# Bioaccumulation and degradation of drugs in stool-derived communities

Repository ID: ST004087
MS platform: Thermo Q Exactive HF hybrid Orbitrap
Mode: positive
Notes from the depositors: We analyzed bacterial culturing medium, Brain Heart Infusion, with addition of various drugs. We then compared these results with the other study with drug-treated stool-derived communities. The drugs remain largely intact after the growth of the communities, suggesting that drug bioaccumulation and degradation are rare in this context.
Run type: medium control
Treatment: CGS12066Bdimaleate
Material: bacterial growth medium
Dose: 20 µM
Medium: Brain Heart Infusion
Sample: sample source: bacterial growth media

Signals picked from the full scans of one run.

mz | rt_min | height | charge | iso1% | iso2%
470.1700 | 1.00 | 4.3e5 | - | - | -
107.0607 | 1.00 | 4.3e5 | - | - | -
250.9673 | 1.00 | 3.9e5 | - | - | -
243.1130 | 1.00 | 3.9e5 | - | - | -
368.1587 | 1.00 | 3.9e5 | - | - | -
115.1232 | 1.00 | 3.5e5 | - | - | -
356.2182 | 1.01 | 3.5e6 | 1 | 18 | -
213.9798 | 1.01 | 3.5e6 | - | - | -
169.0795 | 1.01 | 2.4e6 | - | - | -
257.1498 | 1.01 | 2.3e6 | - | - | -
331.2062 | 1.01 | 1.9e6 | 1 | 13 | -
300.1921 | 1.01 | 1.3e6 | 1 | 23 | -
200.0919 | 1.01 | 1.1e6 | - | - | -
265.1912 | 1.01 | 1.0e6 | - | - | -
144.0656 | 1.01 | 8.4e5 | - | - | -
174.0762 | 1.01 | 6.3e5 | - | - | -
378.2010 | 1.01 | 5.6e5 | - | - | -
449.2166 | 1.01 | 5.2e5 | - | - | -
200.1395 | 1.01 | 4.9e5 | - | - | -
299.1604 | 1.01 | 4.6e5 | - | - | -
223.1078 | 1.01 | 4.6e5 | - | - | -
367.1378 | 1.01 | 3.7e5 | - | - | -
253.0111 | 1.01 | 3.6e5 | - | - | -
127.0868 | 1.01 | 3.3e5 | - | - | -
433.2424 | 1.02 | 2.5e6 | 1 | 29 | -
456.3184 | 1.02 | 1.2e6 | - | - | -
157.0973 | 1.02 | 1.1e6 | - | - | -
224.1183 | 1.02 | 9.1e5 | - | - | -
291.1342 | 1.02 | 3.9e5 | - | - | -
309.1444 | 1.02 | 3.5e5 | - | - | -
259.0022 | 1.02 | 3.3e5 | - | - | -
451.2556 | 1.02 | 3.3e5 | - | - | -
352.1846 | 1.03 | 1.8e6 | - | - | -
259.1078 | 1.03 | 1.2e6 | 1 | 16 | -
173.0922 | 1.03 | 4.7e5 | - | - | -
197.0924 | 1.03 | 3.1e6 | 1 | 14 | -
146.1176 | 1.03 | 2.1e6 | - | - | -
277.1184 | 1.03 | 1.9e6 | 1 | 16 | -
298.1163 | 1.03 | 1.4e6 | - | - | -
186.0955 | 1.03 | 9.9e5 | - | - | -
345.1659 | 1.03 | 9.0e5 | - | - | -
228.1236 | 1.03 | 5.5e5 | - | - | -
314.0903 | 1.03 | 3.3e5 | - | - | -
79.0090 | 1.04 | 4.0e5 | - | - | -
140.0707 | 1.05 | 2.4e6 | 1 | 8 | -
184.0970 | 1.05 | 1.1e6 | - | - | -
241.1183 | 1.05 | 3.8e5 | - | - | -
372.0645 | 1.05 | 3.7e5 | - | - | -
245.1497 | 1.05 | 2.3e6 | 1 | 13 | -
449.2373 | 1.05 | 1.8e6 | - | - | -
139.0503 | 1.05 | 1.3e6 | - | - | -
128.1072 | 1.05 | 1.0e6 | - | - | -
188.0919 | 1.05 | 6.6e5 | - | - | -
274.1763 | 1.05 | 6.5e5 | - | - | -
154.0500 | 1.05 | 5.5e5 | - | - | -
465.1072 | 1.05 | 5.0e5 | - | - | -
240.1345 | 1.05 | 4.7e5 | - | - | -
472.3134 | 1.05 | 4.2e5 | - | - | -
522.1652 | 1.05 | 3.9e5 | - | - | -
465.2115 | 1.05 | 3.7e5 | - | - | -
289.1548 | 1.05 | 3.5e5 | - | - | -
142.0864 | 1.05 | 3.5e5 | - | - | -
236.1006 | 1.06 | 1.0e6 | - | - | -
441.2710 | 1.06 | 9.9e5 | 1 | 26 | -
228.0869 | 1.06 | 6.2e5 | - | - | -
283.1293 | 1.06 | 4.4e5 | - | - | -
163.1231 | 1.07 | 3.1e6 | - | - | -
212.1282 | 1.07 | 8.2e5 | - | - | -
295.1168 | 1.07 | 8.2e5 | - | - | -
289.1759 | 1.07 | 8.1e5 | - | - | -
158.1289 | 1.07 | 7.2e5 | - | - | -
217.1184 | 1.07 | 6.6e5 | - | - | -
205.0973 | 1.07 | 4.8e5 | - | - | -
281.0222 | 1.07 | 3.9e5 | - | - | -
648.3280 | 1.07 | 3.9e5 | - | - | -
322.0487 | 1.07 | 3.7e6 | 1 | 15 | 9
186.1238 | 1.07 | 2.0e6 | - | - | -
321.1324 | 1.07 | 1.7e6 | 1 | 16 | -
249.0847 | 1.07 | 1.7e6 | - | - | -
507.1177 | 1.07 | 1.5e6 | 1 | 23 | -
440.2145 | 1.07 | 1.2e6 | 1 | 25 | -
363.0752 | 1.07 | 1.0e6 | - | - | -
138.0915 | 1.07 | 8.4e5 | - | - | -
197.0380 | 1.07 | 4.9e5 | - | - | -
450.2405 | 1.07 | 4.0e5 | - | - | -
183.0765 | 1.07 | 3.4e5 | - | - | -
246.0909 | 1.08 | 4.6e6 | - | - | -
453.1984 | 1.08 | 3.0e6 | 1 | 23 | -
229.0643 | 1.08 | 7.6e5 | - | - | -
196.0970 | 1.08 | 3.6e5 | - | - | -
261.0906 | 1.09 | 2.8e6 | 1 | 12 | -
141.0853 | 1.09 | 6.3e5 | - | - | -
268.0728 | 1.09 | 5.5e5 | - | - | -
190.0975 | 1.09 | 4.7e5 | - | - | -
164.1265 | 1.09 | 4.5e5 | - | - | -
229.1335 | 1.09 | 3.3e6 | 1 | 14 | -
126.0551 | 1.09 | 1.9e6 | - | - | -
154.0863 | 1.09 | 1.8e6 | - | - | -
118.0654 | 1.09 | 1.7e6 | 1 | 12 | -
460.1806 | 1.09 | 8.4e5 | - | - | -
